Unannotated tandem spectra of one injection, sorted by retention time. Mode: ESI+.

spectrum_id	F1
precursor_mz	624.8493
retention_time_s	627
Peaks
158.938, 53
158.966, 167
200.938, 72
216.920, 305
218.928, 133
226.950, 656
270.957, 69
295.089, 33
352.894, 41
393.953, 128
413.986, 34
430.916, 34
475.992, 41
477.003, 35
477.984, 117
478.973, 40
540.006, 174
558.014, 106
621.848, 48
622.028, 1000
622.966, 67
623.029, 159

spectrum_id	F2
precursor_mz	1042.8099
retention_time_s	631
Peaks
107.966, 65
158.966, 152
216.926, 103
226.952, 1000
270.981, 261
294.939, 140
327.213, 76
352.898, 87
362.841, 78
362.927, 475
430.901, 484
431.902, 92
432.893, 73
498.901, 250
566.844, 91
566.903, 202
568.890, 86
634.877, 91
669.180, 62
770.549, 78
796.533, 64
835.605, 62

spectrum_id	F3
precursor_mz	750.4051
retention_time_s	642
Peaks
134.990, 72
135.006, 99
158.963, 64
184.074, 505
185.075, 66
200.951, 97
216.923, 168
226.946, 311
260.956, 52
270.980, 298
342.875, 53
616.486, 53
616.542, 94
693.361, 71
709.252, 50
709.377, 1000
710.383, 608
711.219, 64
711.281, 73
711.378, 322
712.362, 96
712.396, 117

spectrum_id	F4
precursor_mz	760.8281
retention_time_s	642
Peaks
104.108, 44
135.003, 92
158.962, 85
184.073, 1000
185.075, 79
200.933, 49
200.951, 77
216.921, 339
218.920, 78
226.953, 890
227.955, 59
268.942, 39
270.976, 71
284.912, 47
294.933, 58
352.798, 56
352.892, 111
354.890, 42
362.928, 67
420.892, 81
421.876, 50
430.901, 39

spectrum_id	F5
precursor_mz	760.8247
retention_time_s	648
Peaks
135.008, 73
158.966, 295
184.073, 1000
185.053, 67
185.077, 109
200.955, 62
216.921, 522
217.927, 79
218.922, 231
226.950, 978
228.961, 71
256.057, 48
270.977, 177
283.994, 86
284.897, 74
336.924, 109
352.899, 193
362.923, 71
420.877, 141
421.223, 53
430.924, 77
488.879, 50

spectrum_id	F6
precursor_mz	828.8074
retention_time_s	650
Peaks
135.001, 69
146.982, 84
158.965, 110
176.068, 48
200.957, 98
216.920, 350
218.906, 50
226.950, 1000
227.954, 57
270.979, 252
284.907, 50
352.889, 250
356.008, 63
362.929, 180
420.885, 109
422.873, 54
430.886, 46
430.916, 51
488.869, 58
510.278, 59
556.852, 60
737.494, 51

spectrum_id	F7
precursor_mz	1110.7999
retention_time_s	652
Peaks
135.008, 134
158.963, 242
226.901, 75
226.951, 1000
294.900, 76
294.941, 175
362.919, 436
420.884, 86
430.853, 89
430.915, 964
431.918, 85
460.963, 83
498.883, 342
566.881, 406
634.887, 123
702.872, 161
770.861, 90
796.504, 73
796.581, 74
808.584, 101
838.816, 81
906.778, 71

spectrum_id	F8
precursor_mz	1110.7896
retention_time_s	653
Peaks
158.960, 93
226.900, 111
226.953, 1000
270.972, 131
294.904, 76
294.944, 190
362.917, 516
430.913, 793
431.922, 77
488.854, 77
498.835, 143
498.909, 309
500.913, 84
566.891, 284
567.873, 96
634.875, 212
702.838, 184
725.479, 80
770.758, 91
770.853, 109
796.583, 92
838.847, 82

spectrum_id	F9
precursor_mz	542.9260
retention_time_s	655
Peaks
134.023, 88
135.003, 1000
158.963, 73
200.954, 456
202.987, 67
226.953, 43
256.243, 64
256.262, 58
270.979, 200
431.212, 56
540.543, 43

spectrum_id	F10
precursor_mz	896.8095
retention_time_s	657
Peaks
134.879, 69
134.991, 74
158.962, 325
200.951, 118
216.877, 69
216.926, 270
218.920, 80
226.951, 1000
263.128, 68
270.981, 244
294.935, 159
352.895, 225
354.850, 89
354.898, 94
362.930, 160
420.892, 155
422.885, 90
430.918, 97
472.892, 99
488.876, 124
490.934, 72
556.866, 80

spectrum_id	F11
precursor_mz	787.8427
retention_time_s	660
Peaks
135.002, 70
158.038, 26
158.963, 116
176.061, 47
184.027, 34
184.074, 1000
185.074, 98
200.949, 49
226.910, 36
226.949, 269
243.941, 81
244.974, 87
270.967, 29
294.943, 36
310.990, 31
315.002, 32
362.901, 32
362.934, 25
369.001, 30
380.914, 28
380.955, 28
430.879, 29

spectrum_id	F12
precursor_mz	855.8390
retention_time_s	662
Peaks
129.984, 63
135.000, 114
146.979, 91
158.961, 198
200.953, 65
226.948, 1000
227.922, 71
233.121, 69
242.929, 64
243.944, 128
270.977, 306
310.995, 80
312.038, 211
315.008, 238
336.939, 63
362.923, 225
378.886, 67
379.915, 199
430.915, 74
447.892, 127
448.924, 88
670.001, 64

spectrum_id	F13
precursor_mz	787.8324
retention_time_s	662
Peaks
134.998, 39
146.985, 27
158.961, 67
174.941, 23
176.057, 33
184.024, 37
184.073, 1000
185.079, 111
200.948, 46
226.898, 25
226.948, 285
243.942, 70
244.980, 32
245.981, 26
258.922, 32
270.980, 66
294.938, 49
311.931, 30
315.007, 30
336.919, 42
362.903, 24
380.941, 27

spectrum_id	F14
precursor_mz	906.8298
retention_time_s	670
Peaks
148.985, 26
158.937, 37
158.964, 71
200.951, 43
226.951, 1000
227.953, 62
294.933, 150
298.006, 25
299.121, 24
336.928, 43
362.851, 35
362.924, 455
363.927, 53
406.919, 35
430.916, 280
431.896, 29
432.932, 25
498.898, 116
566.871, 43
587.494, 26
652.521, 26
770.582, 41

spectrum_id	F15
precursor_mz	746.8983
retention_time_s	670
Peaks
134.018, 73
135.003, 410
158.963, 452
184.072, 581
185.083, 97
200.952, 778
202.990, 129
211.203, 59
226.952, 447
269.989, 101
270.917, 70
270.977, 1000
271.968, 103
298.022, 75
336.922, 231
338.967, 78
361.252, 58
362.922, 57
366.140, 62
404.913, 109
406.950, 86
430.927, 82

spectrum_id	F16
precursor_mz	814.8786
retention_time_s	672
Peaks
135.005, 286
158.962, 182
184.074, 867
185.070, 80
200.952, 260
226.950, 617
243.936, 58
244.985, 86
268.954, 56
269.994, 80
270.976, 1000
271.982, 146
336.930, 121
338.964, 106
362.918, 105
406.953, 77
430.911, 56
474.923, 62
500.899, 58
596.729, 56
613.540, 57
627.454, 57

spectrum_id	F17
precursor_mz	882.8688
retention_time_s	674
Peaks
135.002, 80
158.963, 105
200.941, 120
202.993, 89
216.919, 97
226.949, 757
268.954, 86
270.974, 1000
294.938, 70
315.002, 89
336.900, 133
336.928, 182
338.957, 111
362.925, 165
404.911, 68
406.905, 87
406.944, 193
430.909, 58
447.905, 68
472.880, 77
474.925, 155
542.918, 64

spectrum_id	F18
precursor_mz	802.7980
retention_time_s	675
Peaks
134.999, 55
146.984, 77
158.939, 43
158.966, 303
162.044, 46
184.043, 82
184.073, 146
186.074, 53
200.952, 44
226.951, 1000
270.973, 140
294.952, 53
319.036, 46
362.875, 47
362.926, 162
420.888, 50
430.896, 52
463.204, 49
464.994, 45
465.037, 46
593.536, 48
799.493, 45

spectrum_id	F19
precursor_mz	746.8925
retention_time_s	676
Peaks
135.003, 474
158.950, 69
162.054, 61
176.067, 53
184.072, 367
200.952, 416
216.920, 49
226.911, 49
226.949, 372
268.968, 62
269.973, 51
269.999, 69
270.926, 79
270.975, 1000
336.925, 110
336.975, 63
362.900, 53
362.923, 75
392.887, 58
404.905, 61
406.946, 65
474.895, 48

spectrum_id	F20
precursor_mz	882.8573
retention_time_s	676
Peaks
135.003, 183
146.984, 120
200.954, 149
226.951, 826
269.993, 73
270.905, 68
270.975, 1000
271.988, 134
294.932, 96
311.012, 120
312.001, 63
336.928, 195
338.966, 141
339.960, 68
362.923, 102
363.941, 58
406.957, 133
430.901, 82
474.942, 216
518.971, 67
539.008, 56
613.527, 57

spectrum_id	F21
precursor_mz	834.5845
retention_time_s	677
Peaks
135.004, 67
146.982, 202
158.932, 33
158.965, 124
184.077, 31
226.887, 52
226.951, 1000
227.961, 32
270.977, 110
294.889, 38
294.938, 54
362.929, 328
430.898, 134
494.244, 33
494.269, 41
498.900, 51
629.555, 37
649.512, 37
651.471, 52
651.537, 106
652.495, 32
775.538, 50

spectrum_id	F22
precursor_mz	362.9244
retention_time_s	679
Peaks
153.986, 52
158.963, 1000
162.045, 61
168.008, 68
226.944, 164
239.051, 62
361.146, 197
361.342, 56

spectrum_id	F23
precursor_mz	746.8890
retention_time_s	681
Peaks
134.884, 51
135.002, 686
158.968, 172
184.076, 434
200.948, 528
202.984, 158
226.949, 543
227.956, 50
269.978, 78
270.977, 1000
271.982, 142
294.938, 91
336.921, 223
340.958, 50
406.942, 140
408.937, 49
474.956, 73
475.138, 57
542.899, 47
605.566, 52

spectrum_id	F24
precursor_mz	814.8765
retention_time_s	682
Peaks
134.021, 66
135.003, 268
158.962, 167
183.979, 50
184.072, 541
186.068, 42
200.950, 287
226.948, 464
266.956, 47
270.978, 1000
271.978, 77
294.924, 42
336.918, 107
362.930, 59
405.969, 57
406.963, 72
474.922, 47
627.512, 49
811.583, 49

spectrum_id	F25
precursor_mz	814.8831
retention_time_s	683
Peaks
134.011, 62
135.003, 375
148.984, 52
158.939, 47
158.968, 83
184.073, 672
185.073, 84
200.946, 277
226.949, 557
269.983, 120
270.977, 1000
271.983, 59
314.988, 49
336.933, 93
338.954, 74
340.980, 48
362.909, 95
406.944, 97
430.917, 89
474.915, 89
811.607, 53
812.501, 66

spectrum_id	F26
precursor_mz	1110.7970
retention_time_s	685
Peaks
158.959, 67
226.951, 827
270.980, 130
287.947, 56
294.937, 110
362.926, 446
406.960, 60
430.912, 1000
463.171, 72
498.896, 455
499.910, 82
501.997, 57
566.884, 264
634.827, 82
634.875, 150
702.875, 104
703.868, 64
770.547, 72
771.585, 80
796.581, 57
797.538, 59
797.590, 64

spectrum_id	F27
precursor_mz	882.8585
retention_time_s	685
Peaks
134.978, 53
135.004, 161
158.968, 112
200.953, 157
226.951, 628
227.950, 45
269.994, 116
270.976, 1000
294.936, 65
336.917, 104
337.928, 43
338.966, 47
362.884, 47
362.938, 99
392.878, 54
404.911, 108
406.952, 99
430.918, 67
472.852, 45
473.194, 43
474.933, 154
542.949, 58

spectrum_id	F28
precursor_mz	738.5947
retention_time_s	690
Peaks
135.002, 41
158.965, 156
184.076, 27
191.178, 27
200.949, 46
216.920, 30
226.140, 27
226.886, 38
226.953, 450
238.002, 28
247.130, 31
264.930, 33
270.979, 58
333.241, 27
362.938, 28
430.920, 26
463.895, 30
670.607, 1000
671.604, 406
671.693, 29
672.616, 110
673.526, 29

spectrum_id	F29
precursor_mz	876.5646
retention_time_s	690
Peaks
146.981, 181
158.965, 653
200.955, 96
226.950, 1000
227.955, 63
244.972, 85
270.954, 112
270.979, 68
294.951, 70
336.923, 112
362.932, 99
498.894, 76
603.530, 62
625.512, 258
626.513, 96
670.578, 122
670.614, 183
749.487, 112
750.521, 111
808.595, 270
809.501, 75
809.571, 93

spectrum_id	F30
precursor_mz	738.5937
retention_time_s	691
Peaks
134.994, 41
158.965, 148
176.076, 36
191.035, 29
191.976, 34
202.992, 34
226.953, 398
270.975, 64
271.978, 29
324.911, 28
400.952, 34
433.037, 33
634.846, 28
670.511, 100
670.610, 1000
671.381, 30
671.428, 33
671.612, 444
672.563, 52
672.626, 123

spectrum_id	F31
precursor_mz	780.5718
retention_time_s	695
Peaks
137.127, 41
146.983, 353
158.968, 45
181.005, 50
184.070, 98
200.944, 46
226.955, 303
239.230, 61
240.987, 68
264.952, 48
270.939, 52
270.985, 55
315.009, 44
362.927, 59
577.503, 57
599.505, 82
644.452, 70
644.601, 1000
645.604, 453
646.556, 49
646.609, 100
723.494, 85

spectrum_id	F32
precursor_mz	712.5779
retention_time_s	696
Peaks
135.004, 55
158.967, 37
216.920, 31
226.958, 70
238.948, 29
270.969, 33
362.880, 28
510.274, 55
644.588, 1000
645.354, 40
645.597, 446
646.582, 103

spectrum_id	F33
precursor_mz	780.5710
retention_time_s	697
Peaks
135.006, 39
146.980, 213
158.967, 100
216.921, 33
226.952, 274
243.939, 42
270.984, 92
362.911, 50
437.185, 46
504.337, 38
510.278, 54
577.510, 70
599.463, 44
599.516, 104
601.516, 36
644.433, 44
644.594, 1000
645.493, 36
645.592, 415
646.595, 152
723.441, 33
723.488, 60

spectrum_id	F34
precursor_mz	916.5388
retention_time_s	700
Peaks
135.002, 135
146.980, 133
158.966, 377
200.941, 96
226.951, 1000
243.926, 77
270.977, 395
294.942, 158
362.894, 74
404.916, 70
437.171, 78
510.275, 88
599.505, 127
644.556, 168
644.593, 192
645.573, 141
646.238, 72
724.501, 80
782.515, 71
782.562, 133
783.545, 80
796.570, 81

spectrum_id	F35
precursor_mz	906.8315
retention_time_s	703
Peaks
135.000, 46
146.986, 34
158.963, 94
176.066, 46
226.867, 21
226.951, 1000
227.960, 54
270.980, 31
290.941, 20
294.940, 130
298.020, 31
315.021, 22
362.924, 455
363.921, 40
430.913, 360
430.966, 35
432.929, 22
462.998, 20
498.892, 109
566.899, 20
670.516, 21

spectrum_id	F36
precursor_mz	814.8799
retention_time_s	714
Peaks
134.023, 57
135.004, 279
158.957, 301
184.072, 533
200.955, 159
202.997, 52
226.952, 604
265.962, 67
269.911, 56
269.982, 72
270.976, 1000
271.971, 134
272.987, 55
301.216, 55
306.880, 52
336.920, 151
337.021, 70
337.920, 55
338.967, 54
430.926, 71
474.930, 58
477.172, 65

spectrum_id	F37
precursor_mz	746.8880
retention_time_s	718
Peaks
129.097, 56
132.977, 53
135.002, 522
158.964, 213
162.046, 79
175.946, 52
184.072, 623
200.952, 509
201.947, 61
226.949, 460
266.950, 59
268.962, 51
270.980, 1000
271.986, 77
336.893, 47
336.926, 93
362.929, 61
401.105, 48
404.925, 69
437.175, 57
605.551, 47
678.296, 50

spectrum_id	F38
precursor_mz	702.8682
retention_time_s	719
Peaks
158.967, 293
226.953, 1000
227.957, 54
294.935, 81
362.925, 122
430.915, 28

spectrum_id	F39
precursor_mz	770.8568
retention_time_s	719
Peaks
135.002, 20
146.983, 35
158.963, 108
164.007, 21
184.072, 153
226.951, 1000
227.953, 36
294.939, 77
298.033, 20
362.924, 146
430.909, 67

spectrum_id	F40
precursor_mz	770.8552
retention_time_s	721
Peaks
146.982, 64
158.964, 181
184.072, 152
226.952, 1000
227.954, 42
294.941, 97
362.923, 146
430.911, 54
587.498, 21

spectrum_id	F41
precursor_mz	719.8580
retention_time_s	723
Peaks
132.988, 55
134.015, 60
135.003, 129
158.963, 403
172.977, 57
175.957, 61
176.065, 173
184.081, 57
216.910, 60
226.951, 1000
243.890, 61
243.930, 205
244.959, 125
244.980, 103
270.878, 62
270.951, 62
270.976, 188
294.942, 124
311.007, 112
311.926, 72
362.928, 58

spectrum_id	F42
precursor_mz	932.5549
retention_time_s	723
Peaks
134.986, 77
146.980, 281
158.964, 326
216.930, 75
226.951, 1000
229.958, 64
270.982, 64
286.997, 70
294.933, 122
362.878, 118
362.926, 254
407.957, 76
430.894, 67
591.519, 82
592.938, 83
613.501, 166
614.495, 72
737.471, 88
737.514, 152
796.578, 259
797.541, 86
797.593, 189

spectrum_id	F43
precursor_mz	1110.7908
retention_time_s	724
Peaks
158.969, 110
159.975, 80
226.952, 1000
270.974, 99
294.938, 186
362.921, 419
363.902, 76
404.904, 74
430.912, 696
431.925, 156
474.925, 88
498.901, 488
499.901, 97
542.914, 74
566.880, 321
634.883, 245
635.881, 96
702.826, 96
702.868, 110
770.876, 75
782.565, 124
834.628, 89

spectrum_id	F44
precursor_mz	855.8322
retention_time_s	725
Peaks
135.002, 147
146.983, 91
158.966, 330
162.052, 65
176.060, 115
200.953, 161
216.926, 107
226.950, 1000
243.940, 161
270.974, 168
294.942, 152
311.928, 128
312.046, 75
362.925, 211
379.925, 85
430.869, 62
430.912, 211
447.874, 115
447.904, 122
462.950, 60
498.906, 77
720.635, 100

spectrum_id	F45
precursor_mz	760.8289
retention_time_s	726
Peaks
134.998, 57
146.982, 55
158.965, 76
184.039, 111
184.072, 1000
185.078, 138
186.080, 53
200.963, 49
216.922, 260
218.921, 116
226.952, 674
227.942, 40
270.982, 111
294.929, 39
294.955, 52
336.937, 41
352.903, 97
354.888, 42
362.902, 63
420.885, 50
421.237, 46
690.640, 42

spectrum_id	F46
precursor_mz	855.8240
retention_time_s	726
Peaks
158.962, 203
200.957, 119
216.926, 90
226.887, 62
226.951, 1000
242.941, 67
243.915, 71
243.942, 177
294.944, 102
301.158, 56
308.960, 68
310.925, 61
311.923, 94
312.033, 55
336.934, 101
362.916, 144
378.915, 68
379.920, 55
430.912, 99
446.954, 63
447.882, 67
790.549, 54

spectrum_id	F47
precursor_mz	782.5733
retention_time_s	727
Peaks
135.002, 53
146.980, 239
158.955, 32
164.997, 27
174.947, 28
184.074, 1000
226.922, 42
226.952, 112
227.951, 44
294.932, 30
430.927, 28
441.229, 56
577.512, 86
578.534, 40
599.461, 88
599.501, 127
600.485, 38
600.513, 64
723.458, 35
723.506, 97
724.484, 43
782.571, 105

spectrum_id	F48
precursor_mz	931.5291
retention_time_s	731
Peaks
226.950, 38
268.979, 26
283.019, 32
286.990, 1000
287.989, 59
288.992, 34
305.001, 94
485.202, 21
613.506, 20
737.509, 26
796.575, 47
797.589, 22
931.531, 453

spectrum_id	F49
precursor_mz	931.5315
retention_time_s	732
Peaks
146.981, 31
226.949, 27
268.981, 22
283.018, 51
286.990, 1000
287.993, 58
288.996, 29
304.999, 99
485.204, 23
737.500, 23
796.592, 40
797.578, 32
931.531, 348

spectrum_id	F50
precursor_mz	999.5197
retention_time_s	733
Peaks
146.986, 56
158.965, 145
200.948, 79
226.952, 407
286.988, 1000
305.007, 125
308.970, 206
326.987, 116
362.924, 79
498.892, 61
613.496, 66
613.523, 61
737.498, 108
796.552, 225
796.591, 295
797.589, 177
931.531, 974
932.470, 211
932.531, 444
933.484, 68
933.525, 117
933.580, 141

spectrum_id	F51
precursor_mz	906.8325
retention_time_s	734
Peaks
146.981, 38
158.964, 108
226.951, 1000
227.957, 41
283.019, 339
284.020, 21
286.991, 43
294.938, 69
336.923, 21
362.850, 25
362.926, 411
363.925, 27
430.812, 24
430.913, 357
498.852, 21
498.901, 91
566.896, 45
627.545, 25
634.883, 36
649.518, 41

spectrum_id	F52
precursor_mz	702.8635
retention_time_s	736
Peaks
158.964, 212
184.071, 26
200.953, 21
226.951, 1000
227.953, 43
294.940, 48
362.925, 104
430.914, 43

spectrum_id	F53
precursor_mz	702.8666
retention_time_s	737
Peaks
158.965, 229
184.070, 61
226.951, 1000
228.959, 26
294.939, 30
362.925, 104
430.914, 31

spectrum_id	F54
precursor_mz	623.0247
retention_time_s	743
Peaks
212.911, 58
226.944, 62
245.932, 64
291.934, 76
329.959, 77
331.957, 187
333.952, 100
351.952, 73
353.948, 69
393.972, 184
395.958, 60
413.978, 191
415.955, 127
416.957, 89
455.989, 244
475.996, 266
476.981, 61
477.990, 375
478.981, 98
540.005, 1000
541.009, 115
558.010, 452

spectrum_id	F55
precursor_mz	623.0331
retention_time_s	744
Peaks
269.938, 89
289.943, 112
291.944, 65
329.955, 63
331.952, 141
351.963, 81
373.969, 94
391.975, 59
393.968, 197
395.967, 92
413.973, 141
415.976, 163
455.985, 264
457.970, 122
475.989, 232
477.983, 312
539.908, 63
540.006, 913
541.006, 160
558.008, 292
559.017, 57
623.025, 1000

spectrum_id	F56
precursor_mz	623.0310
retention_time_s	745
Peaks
248.979, 55
269.935, 69
287.943, 61
289.942, 85
331.954, 88
351.965, 98
352.943, 55
353.960, 69
391.984, 61
393.969, 225
413.978, 165
415.978, 99
455.985, 191
457.975, 70
475.996, 173
477.989, 328
478.976, 60
478.999, 62
540.003, 952
541.012, 110
558.008, 253
623.033, 1000

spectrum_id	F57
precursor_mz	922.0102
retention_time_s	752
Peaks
176.977, 53
301.141, 175
361.210, 42
362.805, 45
547.232, 42
622.016, 61
622.049, 55
862.875, 44
915.396, 53
922.010, 1000

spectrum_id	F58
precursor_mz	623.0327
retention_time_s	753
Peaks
267.944, 42
287.936, 47
289.942, 77
290.928, 55
291.939, 57
329.957, 59
331.951, 137
351.957, 96
353.952, 48
393.970, 225
395.969, 48
413.975, 154
415.971, 164
455.985, 179
457.977, 76
475.991, 196
477.986, 354
478.991, 46
540.007, 1000
541.003, 109
558.019, 332
623.034, 914

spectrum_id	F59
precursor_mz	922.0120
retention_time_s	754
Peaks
161.024, 49
290.940, 46
301.138, 175
302.151, 51
308.909, 63
508.790, 49
622.030, 71
677.921, 44
721.970, 51
729.970, 45
747.955, 51
774.637, 101
789.969, 42
922.017, 1000

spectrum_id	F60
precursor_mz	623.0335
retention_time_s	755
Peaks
204.974, 43
287.947, 46
289.944, 93
291.936, 45
329.956, 49
331.955, 126
351.959, 91
353.957, 76
373.962, 39
393.969, 191
395.965, 46
413.973, 155
415.970, 102
455.985, 197
457.984, 55
475.992, 233
477.989, 354
478.985, 52
540.008, 1000
541.008, 131
558.017, 390
623.032, 892

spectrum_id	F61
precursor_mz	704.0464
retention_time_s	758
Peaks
181.015, 50
184.080, 76
328.880, 52
345.399, 54
439.879, 50
442.823, 47
480.226, 80
515.934, 48
542.790, 52
568.768, 55
570.775, 53
573.938, 51
602.018, 47
612.222, 47
622.035, 150
643.885, 61
644.009, 1000
645.018, 155

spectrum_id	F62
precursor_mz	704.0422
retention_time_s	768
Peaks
200.954, 55
380.888, 53
479.835, 51
589.698, 54
622.046, 51
643.898, 111
643.937, 145
644.017, 1000
645.015, 173
646.015, 52
663.925, 49

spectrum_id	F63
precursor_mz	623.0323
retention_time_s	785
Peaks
269.940, 38
287.947, 57
289.940, 73
290.929, 50
331.951, 117
333.950, 51
351.959, 91
353.952, 38
373.965, 43
393.969, 274
413.977, 140
415.969, 151
455.989, 211
457.980, 76
475.991, 220
477.991, 410
478.984, 52
540.006, 1000
541.005, 110
558.017, 370
559.021, 45
623.032, 983

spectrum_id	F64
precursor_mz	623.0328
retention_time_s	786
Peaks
245.938, 45
289.941, 64
311.948, 43
329.957, 42
331.951, 119
333.948, 60
351.959, 96
353.955, 59
373.966, 44
393.971, 246
395.965, 56
413.977, 156
415.968, 134
455.988, 231
457.978, 64
475.992, 259
477.991, 422
478.984, 57
540.006, 1000
541.009, 125
558.017, 338
623.033, 985

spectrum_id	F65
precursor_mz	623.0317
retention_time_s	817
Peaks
204.975, 43
269.938, 42
287.947, 54
289.942, 61
291.939, 42
331.953, 99
333.951, 45
351.959, 84
353.954, 48
393.968, 260
395.965, 48
413.977, 166
415.971, 170
455.987, 225
457.981, 66
475.994, 224
477.991, 408
478.984, 42
540.006, 1000
541.010, 116
558.017, 346
623.033, 909

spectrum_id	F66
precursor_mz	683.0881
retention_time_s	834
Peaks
167.001, 30
248.894, 35
359.014, 28
477.948, 37
487.888, 30
540.013, 106
622.031, 1000
623.041, 187

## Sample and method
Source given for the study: animalia
Instrument: maXis
Preparation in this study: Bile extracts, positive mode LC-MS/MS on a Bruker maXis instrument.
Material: bile
Method: positive mode LC-MS/MS, maXis
Study: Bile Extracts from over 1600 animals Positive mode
